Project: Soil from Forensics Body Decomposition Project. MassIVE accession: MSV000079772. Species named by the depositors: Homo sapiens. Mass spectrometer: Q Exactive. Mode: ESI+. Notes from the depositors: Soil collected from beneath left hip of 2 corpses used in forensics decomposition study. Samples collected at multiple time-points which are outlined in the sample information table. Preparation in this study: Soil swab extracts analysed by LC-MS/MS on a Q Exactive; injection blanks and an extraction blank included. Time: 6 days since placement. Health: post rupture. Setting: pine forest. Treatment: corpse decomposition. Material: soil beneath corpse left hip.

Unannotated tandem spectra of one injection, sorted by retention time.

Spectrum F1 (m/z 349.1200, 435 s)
173.068 (rel. 100.0)
89.060 (rel. 39.3)
151.097 (rel. 28.0)
305.273 (rel. 12.7)
133.087 (rel. 10.4)
85.102 (rel. 7.3)
174.074 (rel. 5.8)
199.051 (rel. 4.6)
213.014 (rel. 4.6)
179.093 (rel. 4.4)
304.264 (rel. 4.0)
200.239 (rel. 3.8)
281.178 (rel. 3.6)

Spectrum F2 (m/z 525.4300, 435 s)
525.426 (rel. 100.0)
507.415 (rel. 90.4)
508.418 (rel. 48.6)
509.412 (rel. 23.1)
271.129 (rel. 14.5)
171.014 (rel. 14.1)
89.060 (rel. 11.8)
510.397 (rel. 8.5)
439.316 (rel. 8.2)
133.086 (rel. 7.5)
507.309 (rel. 2.9)
272.136 (rel. 2.7)
440.326 (rel. 2.7)
155.021 (rel. 2.6)
481.380 (rel. 2.5)
85.102 (rel. 2.4)

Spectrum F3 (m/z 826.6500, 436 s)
826.661 (rel. 100.0)
620.938 (rel. 3.8)
655.534 (rel. 3.7)
733.430 (rel. 3.4)
90.978 (rel. 3.4)
91.929 (rel. 3.0)
109.901 (rel. 2.7)
163.056 (rel. 2.5)
80.074 (rel. 2.5)
113.117 (rel. 2.4)

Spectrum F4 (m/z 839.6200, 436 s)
822.637 (rel. 100.0)
556.955 (rel. 62.4)
636.428 (rel. 59.4)
782.801 (rel. 57.9)
576.377 (rel. 50.7)
154.834 (rel. 50.4)
130.161 (rel. 42.9)
90.978 (rel. 40.5)

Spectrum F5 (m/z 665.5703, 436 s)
171.014 (rel. 100.0)
665.569 (rel. 93.4)
391.305 (rel. 19.2)
155.019 (rel. 18.7)
643.587 (rel. 14.3)
153.003 (rel. 10.6)
172.014 (rel. 5.0)
644.589 (rel. 4.8)
407.301 (rel. 3.9)
200.237 (rel. 2.3)
392.308 (rel. 2.2)

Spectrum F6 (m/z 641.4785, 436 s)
641.478 (rel. 100.0)
601.484 (rel. 5.2)
229.001 (rel. 4.5)
171.014 (rel. 2.5)
433.308 (rel. 1.7)
214.989 (rel. 1.6)
602.499 (rel. 1.4)
213.009 (rel. 1.0)
232.998 (rel. 0.6)
247.015 (rel. 0.6)
281.108 (rel. 0.5)

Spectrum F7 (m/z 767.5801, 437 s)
767.581 (rel. 100.0)
229.005 (rel. 4.2)
214.988 (rel. 1.6)
465.231 (rel. 1.1)
749.591 (rel. 1.1)
203.766 (rel. 1.0)
200.239 (rel. 0.9)
233.000 (rel. 0.8)
102.114 (rel. 0.7)

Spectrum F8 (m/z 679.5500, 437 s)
679.547 (rel. 100.0)
495.275 (rel. 4.4)
663.464 (rel. 3.1)
200.239 (rel. 1.7)
551.339 (rel. 1.0)
607.400 (rel. 0.9)
424.004 (rel. 0.9)
383.145 (rel. 0.9)
263.883 (rel. 0.8)
223.925 (rel. 0.7)
495.208 (rel. 0.7)
93.038 (rel. 0.7)
139.831 (rel. 0.6)

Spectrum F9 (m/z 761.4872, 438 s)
761.483 (rel. 100.0)
101.072 (rel. 2.1)
100.113 (rel. 1.0)
330.865 (rel. 0.8)
223.235 (rel. 0.8)
347.093 (rel. 0.8)
234.906 (rel. 0.7)
124.044 (rel. 0.7)

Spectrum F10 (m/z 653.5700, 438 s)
653.572 (rel. 100.0)
185.030 (rel. 65.6)
171.014 (rel. 50.0)
169.035 (rel. 18.8)
270.315 (rel. 15.1)
155.019 (rel. 12.1)
167.021 (rel. 10.2)
186.033 (rel. 9.8)
200.240 (rel. 8.3)
172.014 (rel. 4.0)
153.005 (rel. 3.3)
237.101 (rel. 2.7)
407.306 (rel. 2.2)
207.088 (rel. 2.0)
187.029 (rel. 1.9)
130.160 (rel. 1.8)
390.731 (rel. 1.7)
95.087 (rel. 1.7)
557.759 (rel. 1.7)
271.322 (rel. 1.5)
131.144 (rel. 1.5)
122.957 (rel. 1.5)

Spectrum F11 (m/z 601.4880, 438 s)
229.001 (rel. 100.0)
601.485 (rel. 76.5)
214.986 (rel. 40.9)
247.012 (rel. 33.9)
213.006 (rel. 29.5)
232.996 (rel. 24.1)
230.001 (rel. 17.5)
197.011 (rel. 16.3)
281.105 (rel. 12.5)
198.991 (rel. 10.5)
267.090 (rel. 10.1)
283.089 (rel. 9.0)
248.995 (rel. 7.0)
230.983 (rel. 6.9)
299.084 (rel. 6.5)
215.989 (rel. 6.4)
297.105 (rel. 5.9)
248.013 (rel. 5.6)
234.000 (rel. 5.5)
228.980 (rel. 5.1)
447.349 (rel. 5.1)
214.007 (rel. 5.1)
329.248 (rel. 4.9)
231.001 (rel. 4.5)
228.970 (rel. 3.8)
231.020 (rel. 3.7)
217.005 (rel. 3.7)
198.015 (rel. 3.6)
89.061 (rel. 3.1)
435.286 (rel. 2.7)
268.095 (rel. 2.6)
246.988 (rel. 2.5)

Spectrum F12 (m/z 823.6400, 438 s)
823.644 (rel. 100.0)
200.239 (rel. 1.6)
720.345 (rel. 1.6)
787.912 (rel. 1.5)
82.925 (rel. 1.3)
134.863 (rel. 1.2)
180.154 (rel. 1.2)
